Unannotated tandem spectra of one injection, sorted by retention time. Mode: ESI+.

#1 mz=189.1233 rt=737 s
mz 56.0507 intensity 10; mz 58.0663 intensity 10; mz 70.0662 intensity 12; mz 102.0559 intensity 100; mz 112.0765 intensity 40; mz 129.1031 intensity 10; mz 149.0239 intensity 11; mz 154.0868 intensity 12; mz 172.0976 intensity 74; mz 189.1240 intensity 42

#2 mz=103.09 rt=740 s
mz 56.0506 intensity 4; mz 57.0347 intensity 1; mz 58.0663 intensity 3; mz 60.0819 intensity 12; mz 69.0346 intensity 3; mz 74.0611 intensity 1; mz 74.0975 intensity 3; mz 86.0610 intensity 100; mz 87.0643 intensity 4; mz 103.0876 intensity 1

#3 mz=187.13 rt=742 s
mz 83.0866 intensity 10; mz 85.0294 intensity 3; mz 88.0226 intensity 82; mz 104.9933 intensity 2; mz 105.0489 intensity 3; mz 130.9389 intensity 3; mz 141.1026 intensity 2; mz 142.0691 intensity 6; mz 163.0194 intensity 2; mz 187.1271 intensity 100

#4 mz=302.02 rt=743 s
mz 70.0662 intensity 20; mz 72.9383 intensity 14; mz 90.9486 intensity 13; mz 112.1004 intensity 100; mz 114.9360 intensity 20; mz 132.9464 intensity 17; mz 174.0096 intensity 18; mz 229.9997 intensity 18; mz 243.0073 intensity 22; mz 302.0208 intensity 94

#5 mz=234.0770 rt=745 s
mz 88.0224 intensity 2; mz 102.0559 intensity 13; mz 112.0742 intensity 16; mz 118.0620 intensity 11; mz 144.9936 intensity 87; mz 157.0617 intensity 3; mz 160.0618 intensity 3; mz 189.0872 intensity 3; mz 198.8179 intensity 3; mz 234.0779 intensity 100

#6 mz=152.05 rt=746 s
mz 58.0662 intensity 14; mz 59.0741 intensity 18; mz 80.0960 intensity 1; mz 107.0862 intensity 2; mz 134.0602 intensity 2; mz 152.0479 intensity 100

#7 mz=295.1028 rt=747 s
mz 69.0347 intensity 20; mz 73.0294 intensity 83; mz 85.0294 intensity 56; mz 97.0294 intensity 71; mz 115.0399 intensity 100; mz 127.0396 intensity 29; mz 133.0503 intensity 27; mz 145.0504 intensity 31; mz 184.0203 intensity 22; mz 241.0715 intensity 12

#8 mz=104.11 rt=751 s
mz 58.0662 intensity 2; mz 60.0820 intensity 14; mz 69.0346 intensity 2; mz 86.0611 intensity 41; mz 87.0589 intensity 1; mz 87.0643 intensity 5; mz 88.0766 intensity 1; mz 104.1079 intensity 100

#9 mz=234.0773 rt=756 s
mz 88.0226 intensity 3; mz 106.8744 intensity 2; mz 112.0741 intensity 21; mz 118.0620 intensity 3; mz 144.9937 intensity 87; mz 212.8773 intensity 3; mz 234.0780 intensity 100

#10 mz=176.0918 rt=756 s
mz 87.0451 intensity 42; mz 88.0403 intensity 8; mz 90.0560 intensity 14; mz 98.0611 intensity 43; mz 98.9850 intensity 11; mz 116.0715 intensity 74; mz 140.0713 intensity 27; mz 149.0240 intensity 17; mz 158.0821 intensity 8; mz 176.0925 intensity 100

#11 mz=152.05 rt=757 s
mz 58.0664 intensity 15; mz 59.0741 intensity 20; mz 71.9958 intensity 1; mz 93.0711 intensity 1; mz 106.8558 intensity 1; mz 143.8416 intensity 2; mz 152.0479 intensity 100

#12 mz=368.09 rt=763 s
mz 59.0615 intensity 12; mz 60.0568 intensity 100; mz 94.0636 intensity 1; mz 251.9834 intensity 1; mz 264.9881 intensity 4; mz 310.0382 intensity 8; mz 324.0026 intensity 11; mz 325.8012 intensity 1

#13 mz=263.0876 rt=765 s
mz 104.9931 intensity 22; mz 130.0505 intensity 100; mz 131.0536 intensity 2; mz 162.0770 intensity 6; mz 217.0829 intensity 4; mz 227.1046 intensity 2; mz 228.0867 intensity 3; mz 235.0928 intensity 7; mz 245.1137 intensity 9; mz 263.0888 intensity 11

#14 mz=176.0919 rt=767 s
mz 87.0450 intensity 43; mz 90.0559 intensity 19; mz 98.0610 intensity 47; mz 98.9851 intensity 5; mz 116.0714 intensity 71; mz 117.0746 intensity 2; mz 118.0869 intensity 2; mz 140.0712 intensity 28; mz 149.0240 intensity 8; mz 176.0925 intensity 100

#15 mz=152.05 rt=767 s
mz 58.0663 intensity 11; mz 59.0741 intensity 18; mz 125.8273 intensity 1; mz 134.0605 intensity 2; mz 152.0479 intensity 100

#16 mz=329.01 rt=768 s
mz 98.0908 intensity 3; mz 98.9851 intensity 100; mz 102.0048 intensity 3; mz 123.8909 intensity 3; mz 174.9928 intensity 36; mz 176.9905 intensity 15; mz 201.9441 intensity 3; mz 220.8273 intensity 3; mz 226.1141 intensity 3; mz 252.9987 intensity 12

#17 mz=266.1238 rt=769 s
mz 73.0339 intensity 2; mz 104.0717 intensity 3; mz 182.0816 intensity 4; mz 230.1033 intensity 18; mz 241.9904 intensity 5; mz 248.1139 intensity 100; mz 249.1171 intensity 4; mz 266.1242 intensity 26

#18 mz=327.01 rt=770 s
mz 98.9851 intensity 100; mz 174.9929 intensity 45; mz 177.8271 intensity 3; mz 190.0810 intensity 3; mz 251.0021 intensity 18

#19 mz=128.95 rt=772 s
mz 55.0553 intensity 32; mz 56.0507 intensity 23; mz 62.9828 intensity 100; mz 83.0506 intensity 24; mz 83.0869 intensity 21; mz 84.0458 intensity 23; mz 112.0763 intensity 24; mz 124.9511 intensity 27

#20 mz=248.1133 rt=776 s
mz 86.0612 intensity 7; mz 86.0974 intensity 11; mz 87.0448 intensity 2; mz 98.0609 intensity 7; mz 104.0717 intensity 3; mz 116.0713 intensity 3; mz 182.0826 intensity 7; mz 194.0818 intensity 3; mz 230.1036 intensity 16; mz 248.1139 intensity 100

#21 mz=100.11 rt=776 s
mz 55.0554 intensity 25; mz 56.9659 intensity 16; mz 59.0616 intensity 100; mz 60.0455 intensity 3; mz 70.0664 intensity 3; mz 71.9530 intensity 6; mz 72.0819 intensity 3; mz 83.0865 intensity 50; mz 100.1129 intensity 13

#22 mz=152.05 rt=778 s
mz 58.0662 intensity 10; mz 59.0741 intensity 17; mz 76.0565 intensity 1; mz 95.0119 intensity 2; mz 123.0446 intensity 1; mz 152.0480 intensity 100

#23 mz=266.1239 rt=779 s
mz 86.0611 intensity 3; mz 98.0609 intensity 3; mz 104.0716 intensity 3; mz 116.0715 intensity 4; mz 182.0819 intensity 5; mz 194.0822 intensity 1; mz 230.1032 intensity 14; mz 248.1140 intensity 100; mz 249.1171 intensity 7; mz 266.1245 intensity 24

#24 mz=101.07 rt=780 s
mz 55.0555 intensity 11; mz 58.0298 intensity 2; mz 59.0615 intensity 100; mz 60.0455 intensity 7; mz 72.0818 intensity 4; mz 74.0610 intensity 3; mz 74.0976 intensity 9; mz 83.0867 intensity 17; mz 101.0716 intensity 4

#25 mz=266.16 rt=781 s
mz 86.0610 intensity 1; mz 98.0612 intensity 4; mz 104.0710 intensity 1; mz 116.0714 intensity 2; mz 182.0817 intensity 5; mz 230.1035 intensity 11; mz 248.1139 intensity 100; mz 249.1181 intensity 7; mz 266.1607 intensity 57

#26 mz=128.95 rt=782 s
mz 55.0554 intensity 40; mz 62.9830 intensity 100; mz 83.0866 intensity 25

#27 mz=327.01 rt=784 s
mz 60.0277 intensity 3; mz 89.0932 intensity 3; mz 98.9851 intensity 100; mz 174.9930 intensity 65; mz 251.0014 intensity 19; mz 309.1069 intensity 7

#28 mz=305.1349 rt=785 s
mz 186.0770 intensity 100; mz 187.0810 intensity 7; mz 211.1086 intensity 13; mz 212.8669 intensity 2; mz 219.1753 intensity 17; mz 241.1192 intensity 3; mz 259.1298 intensity 2; mz 269.1142 intensity 33; mz 270.1180 intensity 2; mz 305.1357 intensity 94

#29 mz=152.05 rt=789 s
mz 56.9754 intensity 1; mz 58.0662 intensity 12; mz 59.0741 intensity 18; mz 64.8866 intensity 1; mz 88.9289 intensity 1; mz 134.0600 intensity 2; mz 152.0479 intensity 100

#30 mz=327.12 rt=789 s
mz 98.9851 intensity 58; mz 112.0763 intensity 2; mz 174.9931 intensity 35; mz 208.0585 intensity 13; mz 225.0854 intensity 3; mz 251.0009 intensity 14; mz 268.8342 intensity 2; mz 309.1071 intensity 40; mz 310.1114 intensity 2; mz 327.1164 intensity 100

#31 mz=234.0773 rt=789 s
mz 56.9170 intensity 5; mz 73.0761 intensity 5; mz 88.0222 intensity 8; mz 109.9947 intensity 5; mz 112.0741 intensity 8; mz 144.9935 intensity 98; mz 145.1730 intensity 6; mz 158.0151 intensity 5; mz 234.0784 intensity 100

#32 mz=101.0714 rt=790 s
mz 55.0555 intensity 13; mz 56.0506 intensity 2; mz 58.0662 intensity 2; mz 59.0615 intensity 100; mz 60.0456 intensity 4; mz 74.0612 intensity 3; mz 74.0976 intensity 11; mz 83.0868 intensity 17; mz 101.0723 intensity 4

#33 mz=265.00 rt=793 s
mz 51.9341 intensity 3; mz 110.0220 intensity 3; mz 131.0535 intensity 5; mz 223.9775 intensity 52; mz 230.1040 intensity 7; mz 241.9889 intensity 100; mz 248.1142 intensity 91; mz 256.0040 intensity 28

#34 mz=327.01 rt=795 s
mz 94.9180 intensity 4; mz 98.9851 intensity 100; mz 149.0633 intensity 3; mz 174.9932 intensity 60; mz 208.0600 intensity 6; mz 216.0237 intensity 4; mz 216.8784 intensity 3; mz 244.0294 intensity 5; mz 251.0007 intensity 8; mz 309.1067 intensity 27

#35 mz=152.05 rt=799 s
mz 54.0278 intensity 1; mz 58.0663 intensity 11; mz 59.0741 intensity 13; mz 89.0609 intensity 1; mz 141.8839 intensity 1; mz 152.0479 intensity 100

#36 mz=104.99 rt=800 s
mz 58.0663 intensity 17; mz 60.0456 intensity 7; mz 60.0819 intensity 100; mz 61.0853 intensity 6; mz 63.0230 intensity 3; mz 70.0663 intensity 22; mz 70.0703 intensity 4; mz 88.0225 intensity 5; mz 88.0767 intensity 24

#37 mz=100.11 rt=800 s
mz 55.0554 intensity 32; mz 56.0507 intensity 2; mz 56.9659 intensity 10; mz 57.0710 intensity 2; mz 58.0299 intensity 5; mz 59.0615 intensity 100; mz 60.0455 intensity 3; mz 71.9529 intensity 7; mz 83.0865 intensity 67; mz 100.1128 intensity 21

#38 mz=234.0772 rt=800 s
mz 90.0560 intensity 2; mz 112.0741 intensity 21; mz 144.9936 intensity 69; mz 164.9172 intensity 2; mz 216.0875 intensity 4; mz 234.0776 intensity 100

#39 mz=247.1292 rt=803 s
mz 55.0555 intensity 3; mz 72.0819 intensity 100; mz 73.0851 intensity 2; mz 86.0973 intensity 5; mz 148.0611 intensity 52; mz 203.7982 intensity 2; mz 230.1031 intensity 3; mz 247.1294 intensity 22

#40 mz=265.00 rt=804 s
mz 122.0719 intensity 4; mz 130.0511 intensity 3; mz 162.9758 intensity 2; mz 202.0714 intensity 3; mz 223.9779 intensity 46; mz 230.1041 intensity 2; mz 241.9638 intensity 3; mz 241.9886 intensity 100; mz 248.1140 intensity 30; mz 256.0039 intensity 35

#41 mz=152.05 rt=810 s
mz 58.0662 intensity 16; mz 59.0740 intensity 17; mz 67.9493 intensity 1; mz 152.0477 intensity 100

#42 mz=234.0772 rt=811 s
mz 88.0224 intensity 2; mz 102.0553 intensity 1; mz 112.0741 intensity 20; mz 144.9936 intensity 83; mz 216.0880 intensity 5; mz 234.0779 intensity 100

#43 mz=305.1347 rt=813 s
mz 72.0384 intensity 2; mz 146.0821 intensity 2; mz 186.0769 intensity 14; mz 211.1087 intensity 63; mz 212.1135 intensity 3; mz 219.1749 intensity 21; mz 269.1143 intensity 100; mz 270.1175 intensity 3; mz 287.1255 intensity 10; mz 305.1350 intensity 16

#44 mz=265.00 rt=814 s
mz 86.0611 intensity 13; mz 122.0719 intensity 4; mz 181.0977 intensity 9; mz 223.9777 intensity 41; mz 229.1190 intensity 29; mz 241.9635 intensity 3; mz 241.9883 intensity 100; mz 247.1290 intensity 13; mz 248.1133 intensity 20; mz 256.0040 intensity 27

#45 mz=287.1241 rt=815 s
mz 93.0557 intensity 11; mz 141.0186 intensity 3; mz 197.0931 intensity 6; mz 211.0884 intensity 2; mz 211.1085 intensity 67; mz 212.1107 intensity 2; mz 251.0775 intensity 2; mz 269.1143 intensity 100; mz 270.1175 intensity 6; mz 287.1241 intensity 12

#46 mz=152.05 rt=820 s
mz 58.0662 intensity 14; mz 59.0740 intensity 17; mz 134.0607 intensity 2; mz 152.0479 intensity 100

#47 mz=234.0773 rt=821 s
mz 62.9828 intensity 2; mz 72.0818 intensity 9; mz 90.0629 intensity 1; mz 112.0740 intensity 23; mz 144.9936 intensity 83; mz 148.9047 intensity 1; mz 163.0043 intensity 2; mz 194.1502 intensity 1; mz 216.0875 intensity 1; mz 234.0780 intensity 100

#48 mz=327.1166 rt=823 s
mz 61.9781 intensity 1; mz 98.9851 intensity 49; mz 174.9930 intensity 31; mz 237.0856 intensity 9; mz 251.0005 intensity 9; mz 281.1111 intensity 4; mz 309.1075 intensity 6; mz 327.1171 intensity 100

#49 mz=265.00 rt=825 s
mz 86.0610 intensity 33; mz 181.0977 intensity 25; mz 194.0826 intensity 3; mz 212.0931 intensity 3; mz 223.9777 intensity 41; mz 229.1192 intensity 67; mz 241.9885 intensity 100; mz 247.1296 intensity 42; mz 248.1120 intensity 12; mz 256.0041 intensity 30

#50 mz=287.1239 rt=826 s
mz 58.9346 intensity 2; mz 122.9177 intensity 3; mz 128.9545 intensity 3; mz 197.0924 intensity 3; mz 211.1089 intensity 71; mz 235.8531 intensity 3; mz 238.9493 intensity 3; mz 269.1142 intensity 100; mz 270.1161 intensity 3; mz 287.1242 intensity 32

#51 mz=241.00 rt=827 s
mz 60.0454 intensity 19; mz 134.9441 intensity 12; mz 213.9940 intensity 100; mz 223.9779 intensity 51; mz 232.0042 intensity 60

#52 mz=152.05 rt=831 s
mz 58.0662 intensity 10; mz 59.0740 intensity 16; mz 89.0605 intensity 2; mz 134.0607 intensity 2; mz 152.0479 intensity 100

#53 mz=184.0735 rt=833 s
mz 60.0818 intensity 4; mz 65.0704 intensity 1; mz 86.0973 intensity 24; mz 125.0004 intensity 12; mz 184.0742 intensity 100

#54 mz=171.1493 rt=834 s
mz 55.0554 intensity 1; mz 70.9806 intensity 1; mz 72.0455 intensity 24; mz 83.0867 intensity 7; mz 89.0719 intensity 52; mz 96.0622 intensity 1; mz 122.1125 intensity 1; mz 125.1083 intensity 1; mz 171.1500 intensity 100

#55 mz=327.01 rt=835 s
mz 98.9851 intensity 100; mz 169.8088 intensity 3; mz 174.9930 intensity 58; mz 217.0855 intensity 3; mz 236.9283 intensity 3; mz 237.0856 intensity 6; mz 251.0004 intensity 15; mz 281.1111 intensity 4; mz 286.2758 intensity 3; mz 309.1052 intensity 5

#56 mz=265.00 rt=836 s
mz 86.0611 intensity 15; mz 181.0984 intensity 16; mz 182.0807 intensity 2; mz 211.1086 intensity 2; mz 223.9778 intensity 45; mz 229.1195 intensity 37; mz 241.9886 intensity 100; mz 247.1294 intensity 26; mz 248.1143 intensity 8; mz 256.0044 intensity 32

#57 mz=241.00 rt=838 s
mz 60.0456 intensity 14; mz 92.9471 intensity 13; mz 213.9940 intensity 100; mz 223.9778 intensity 49; mz 232.0043 intensity 76

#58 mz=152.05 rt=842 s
mz 50.3497 intensity 1; mz 52.1724 intensity 1; mz 58.0663 intensity 12; mz 59.0741 intensity 16; mz 108.5011 intensity 1; mz 152.0480 intensity 100

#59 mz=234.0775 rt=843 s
mz 62.9830 intensity 2; mz 104.9933 intensity 17; mz 112.0741 intensity 21; mz 144.9937 intensity 82; mz 146.0193 intensity 1; mz 163.0045 intensity 1; mz 174.0149 intensity 5; mz 216.0256 intensity 6; mz 216.0867 intensity 1; mz 234.0780 intensity 100

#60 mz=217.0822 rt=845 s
mz 58.0663 intensity 5; mz 102.0559 intensity 49; mz 111.0449 intensity 6; mz 143.0823 intensity 22; mz 155.0711 intensity 14; mz 171.0771 intensity 13; mz 173.0819 intensity 13; mz 189.0878 intensity 100; mz 199.0727 intensity 5; mz 217.0830 intensity 28

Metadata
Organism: Burkholderia_sp
MS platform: Q Exactive
Preparation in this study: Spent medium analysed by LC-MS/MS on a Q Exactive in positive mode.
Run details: treatment: bacterial isolate incubation in plant exudates; strain: URHA0054; method: Q Exactive, positive mode, LC-MS/MS; material: spent medium
Data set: Avena isolates exudates uptake
MassIVE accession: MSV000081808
